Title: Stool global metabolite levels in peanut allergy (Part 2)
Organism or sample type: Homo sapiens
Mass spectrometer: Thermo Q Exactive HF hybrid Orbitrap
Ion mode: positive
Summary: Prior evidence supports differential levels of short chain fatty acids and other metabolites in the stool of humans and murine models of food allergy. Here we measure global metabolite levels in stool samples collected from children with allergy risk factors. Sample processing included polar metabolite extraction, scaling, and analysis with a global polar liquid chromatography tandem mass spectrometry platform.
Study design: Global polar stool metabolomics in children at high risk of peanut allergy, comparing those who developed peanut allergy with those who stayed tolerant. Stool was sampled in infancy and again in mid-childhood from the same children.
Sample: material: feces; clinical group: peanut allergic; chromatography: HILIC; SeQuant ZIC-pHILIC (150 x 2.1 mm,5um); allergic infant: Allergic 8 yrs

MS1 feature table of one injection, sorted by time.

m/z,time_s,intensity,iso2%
139.0557,721,3.6e5,-
116.0347,721,2.8e5,-
271.1301,721,1.4e5,-
72.0815,721,1.4e5,-
149.1004,721,1.2e5,-
249.0523,721,1.1e5,-
249.0552,721,1.0e5,-
333.1897,721,1.0e5,-
134.0727,723,2.5e5,-
476.1643,723,2.2e5,-
201.0878,723,1.5e5,-
178.0093,723,1.2e5,-
76.0279,723,1.2e5,-
310.1115,724,4.8e5,-
310.1145,724,3.7e5,-
314.1804,724,3.0e5,-
74.0244,724,2.9e5,-
366.1067,724,2.7e5,-
162.0765,724,2.2e5,-
476.1585,724,2.2e5,-
117.0666,724,2.0e5,-
106.0697,724,1.9e5,-
241.0800,724,1.8e5,-
76.0518,724,1.7e5,-
238.0933,724,1.6e5,-
333.1861,724,1.4e5,-
201.0863,724,1.3e5,-
220.1000,724,1.2e5,-
307.0972,724,1.1e5,-
150.0652,724,1.1e5,-
118.3924,724,1.0e5,-
334.1122,726,3.5e5,-
79.0438,726,2.4e5,-
418.1576,726,2.4e5,-
267.1252,726,2.4e5,-
132.0660,726,1.9e5,-
134.0176,726,1.7e5,-
219.1328,726,1.6e5,-
256.1363,726,1.5e5,-
148.0286,726,1.3e5,-
90.0921,726,1.2e5,-
180.0860,726,1.2e5,-
307.0938,726,1.1e5,-
320.1437,727,4.2e5,-
271.1049,727,3.0e5,-
271.1022,727,2.9e5,-
157.0806,727,2.6e5,-
418.1537,727,2.1e5,-
314.1836,727,2.1e5,-
238.0910,727,1.4e5,-
268.1416,727,1.3e5,-
178.0083,727,1.2e5,-
312.1274,729,6.2e5,-
334.1091,729,4.7e5,-
140.0346,729,2.4e5,-
448.1642,729,2.0e5,-
171.1498,729,1.5e5,-
241.0808,729,1.1e5,-
312.1299,730,6.7e5,-
280.1378,730,6.3e5,-
146.0816,730,2.9e5,-
118.0619,730,2.7e5,-
448.1679,730,2.6e5,-
176.1439,730,1.9e5,-
219.1350,730,1.8e5,-
268.1391,730,1.4e5,-
205.1178,730,1.4e5,-
275.1728,730,1.4e5,-
175.0723,730,1.2e5,-
206.1033,730,1.2e5,-
231.1901,731,6.3e5,-
324.1464,731,3.6e5,-
252.1066,731,3.2e5,-
252.1088,731,2.7e5,-
106.0310,731,2.5e5,-
146.9809,731,1.9e5,-
291.1171,731,1.6e5,-
130.0868,731,1.2e5,-
276.1654,733,4.8e5,-
276.1677,733,4.4e5,-
106.0703,733,2.6e5,-
214.0899,733,1.8e5,-
268.0801,733,1.0e5,-
203.1753,733,1.0e5,-
204.0874,733,1.0e5,-
275.1699,734,1.1e5,-
114.0553,735,2.0e5,-
206.0669,735,1.8e5,-
277.0517,735,1.4e5,-
291.1201,735,1.3e5,-
259.1412,735,1.2e5,-
351.1998,737,6.7e5,-
146.9808,737,2.5e5,-
175.1088,737,2.0e5,-
220.1019,737,1.8e5,-
157.0807,737,1.8e5,-
272.0961,737,1.6e5,-
159.0411,737,1.5e5,-
375.1744,737,1.5e5,-
206.0651,737,1.5e5,-
